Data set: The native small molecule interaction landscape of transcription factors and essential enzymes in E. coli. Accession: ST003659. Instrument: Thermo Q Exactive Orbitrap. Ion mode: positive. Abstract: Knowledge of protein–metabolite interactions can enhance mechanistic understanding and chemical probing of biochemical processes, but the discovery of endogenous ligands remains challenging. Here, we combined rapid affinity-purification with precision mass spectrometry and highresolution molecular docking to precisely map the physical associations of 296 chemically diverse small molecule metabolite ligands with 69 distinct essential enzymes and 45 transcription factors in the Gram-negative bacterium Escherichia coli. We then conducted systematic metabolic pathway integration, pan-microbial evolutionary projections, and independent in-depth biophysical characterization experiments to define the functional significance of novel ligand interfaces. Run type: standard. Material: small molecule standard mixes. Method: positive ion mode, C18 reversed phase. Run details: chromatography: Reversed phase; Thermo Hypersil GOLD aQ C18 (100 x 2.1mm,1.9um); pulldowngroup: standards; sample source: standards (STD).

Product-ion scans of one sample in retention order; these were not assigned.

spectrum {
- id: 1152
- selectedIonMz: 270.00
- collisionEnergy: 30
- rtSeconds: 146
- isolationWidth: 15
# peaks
51.941; 21.3
55.935; 12.0
72.938; 11.2
90.948; 7.3
180.888; 20.0
182.096; 8.8
197.890; 14.4
208.883; 39.6
209.891; 7.4
215.901; 15.5
218.868; 22.1
219.875; 21.3
224.898; 14.4
224.926; 11.3
225.884; 8.2
226.893; 100.0
227.895; 7.8
236.877; 24.2
246.901; 9.8
254.888; 34.8
264.873; 27.1
264.913; 17.9
}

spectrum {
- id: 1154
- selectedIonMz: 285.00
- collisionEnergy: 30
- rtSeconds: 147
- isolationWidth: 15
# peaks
51.941; 18.2
72.938; 11.5
123.044; 12.3
139.039; 17.5
180.888; 21.6
197.890; 15.1
208.883; 41.3
215.901; 12.9
218.868; 25.2
219.876; 18.2
220.884; 9.7
224.927; 20.9
226.893; 100.0
236.878; 21.9
253.880; 15.7
254.888; 32.9
264.872; 34.0
274.910; 41.8
282.883; 41.2
283.262; 10.5
284.893; 16.0
284.930; 10.9
}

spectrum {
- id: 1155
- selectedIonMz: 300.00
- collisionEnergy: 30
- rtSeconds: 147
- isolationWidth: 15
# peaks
51.941; 31.8
72.938; 21.1
135.080; 30.3
139.959; 23.7
140.943; 41.7
157.969; 39.8
159.967; 19.9
180.887; 20.7
208.883; 45.2
218.868; 59.0
219.876; 22.4
224.927; 40.4
225.885; 18.5
226.893; 100.0
236.878; 39.3
254.888; 51.3
264.873; 25.6
268.905; 25.0
274.910; 29.2
276.876; 22.5
282.882; 23.7
284.931; 25.0
}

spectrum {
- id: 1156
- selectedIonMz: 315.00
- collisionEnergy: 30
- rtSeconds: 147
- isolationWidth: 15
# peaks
51.941; 36.3
72.938; 23.6
84.960; 23.4
90.948; 21.0
134.956; 20.2
150.951; 29.7
152.966; 22.3
178.946; 39.2
196.956; 48.4
208.883; 39.7
226.893; 100.0
236.877; 26.3
254.888; 36.7
264.873; 20.5
274.908; 24.5
282.883; 25.4
287.832; 25.7
302.818; 37.1
302.904; 32.9
308.807; 50.7
314.818; 35.0
314.856; 30.1
}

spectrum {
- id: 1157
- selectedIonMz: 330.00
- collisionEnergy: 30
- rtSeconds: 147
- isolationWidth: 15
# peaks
51.941; 13.7
72.938; 17.0
90.948; 15.6
93.037; 17.2
134.956; 39.2
150.951; 52.1
152.967; 32.3
168.961; 18.2
178.946; 49.4
196.956; 56.3
208.883; 25.3
224.927; 25.9
226.893; 61.0
236.877; 12.7
254.888; 22.1
264.873; 49.8
282.883; 56.2
286.873; 33.8
296.856; 31.2
308.857; 21.2
314.867; 100.0
328.900; 16.6
}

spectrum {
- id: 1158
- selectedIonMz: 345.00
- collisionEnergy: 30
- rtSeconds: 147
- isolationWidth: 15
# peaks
51.941; 46.4
55.935; 16.1
61.011; 27.5
72.938; 17.0
75.027; 23.4
77.042; 65.5
79.022; 24.2
91.058; 73.1
93.037; 100.0
105.074; 25.1
135.080; 27.6
196.957; 18.2
208.883; 18.5
224.928; 16.7
226.893; 41.1
254.889; 19.9
297.815; 18.8
312.901; 16.9
329.323; 92.5
330.327; 31.0
330.912; 24.0
340.260; 17.1
}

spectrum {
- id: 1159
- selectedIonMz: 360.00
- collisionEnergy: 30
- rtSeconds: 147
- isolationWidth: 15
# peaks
51.941; 23.4
72.938; 17.9
208.883; 34.8
215.902; 28.5
226.893; 100.0
236.877; 36.5
254.888; 78.8
264.873; 21.1
268.905; 21.1
285.813; 29.3
287.831; 32.1
298.821; 20.7
302.818; 20.8
308.807; 75.1
314.819; 35.4
314.867; 36.7
318.792; 21.0
326.818; 49.8
336.803; 89.9
340.834; 22.2
350.814; 33.9
352.848; 55.0
}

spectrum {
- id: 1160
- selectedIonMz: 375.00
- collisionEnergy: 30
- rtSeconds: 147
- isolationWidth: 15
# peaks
51.941; 60.3
55.935; 24.8
72.082; 22.1
72.938; 30.2
84.960; 32.8
208.883; 40.2
226.893; 100.0
236.877; 24.8
254.889; 65.1
264.873; 43.4
268.906; 28.1
282.883; 41.9
296.858; 29.3
308.808; 39.5
314.867; 49.0
318.793; 29.5
336.803; 72.5
352.849; 56.2
353.848; 21.8
354.812; 24.2
362.874; 33.0
363.830; 22.4
}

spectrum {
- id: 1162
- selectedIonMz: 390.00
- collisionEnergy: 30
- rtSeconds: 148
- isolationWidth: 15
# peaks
51.941; 16.9
72.938; 11.3
89.060; 16.3
136.076; 21.1
149.023; 38.9
149.071; 50.1
196.956; 8.9
208.883; 11.3
221.093; 11.4
226.893; 18.5
258.902; 10.8
308.808; 13.8
319.143; 8.9
336.801; 22.3
337.155; 39.9
345.004; 11.0
371.228; 15.7
374.833; 20.0
381.798; 10.4
383.159; 100.0
384.164; 38.0
385.170; 27.8
}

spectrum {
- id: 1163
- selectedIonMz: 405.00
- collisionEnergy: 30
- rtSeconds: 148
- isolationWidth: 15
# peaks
134.060; 11.0
136.076; 26.5
149.071; 21.6
152.070; 59.8
153.074; 4.5
163.075; 3.6
175.087; 3.7
177.102; 19.2
195.113; 6.3
221.092; 14.9
239.102; 14.1
304.119; 4.0
319.143; 12.9
337.154; 18.0
338.159; 5.1
355.164; 6.5
365.148; 5.5
383.160; 32.1
384.162; 7.6
401.170; 100.0
402.173; 26.9
403.178; 4.3
}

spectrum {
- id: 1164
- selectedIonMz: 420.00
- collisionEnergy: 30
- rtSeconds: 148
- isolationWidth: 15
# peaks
51.941; 15.3
55.935; 7.3
57.071; 27.3
70.066; 6.7
71.086; 51.9
72.938; 6.6
84.081; 9.0
84.960; 8.6
85.102; 22.1
127.148; 8.4
134.060; 13.9
136.075; 13.6
140.071; 12.7
149.023; 42.6
152.070; 40.9
191.117; 8.2
323.176; 25.1
341.185; 17.7
369.183; 16.0
395.820; 6.8
415.186; 100.0
416.189; 20.9
}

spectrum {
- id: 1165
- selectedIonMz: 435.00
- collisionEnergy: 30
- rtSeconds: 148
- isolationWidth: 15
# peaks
51.941; 91.7
57.936; 34.9
67.471; 33.8
70.066; 71.9
72.081; 45.1
84.960; 48.9
86.097; 51.7
98.984; 40.1
136.075; 37.2
145.065; 34.2
152.071; 100.0
177.091; 45.7
226.894; 69.3
236.878; 34.6
308.807; 45.4
336.803; 58.3
394.178; 48.0
396.781; 35.8
401.170; 39.6
433.195; 53.5
434.204; 35.0
435.190; 45.2
}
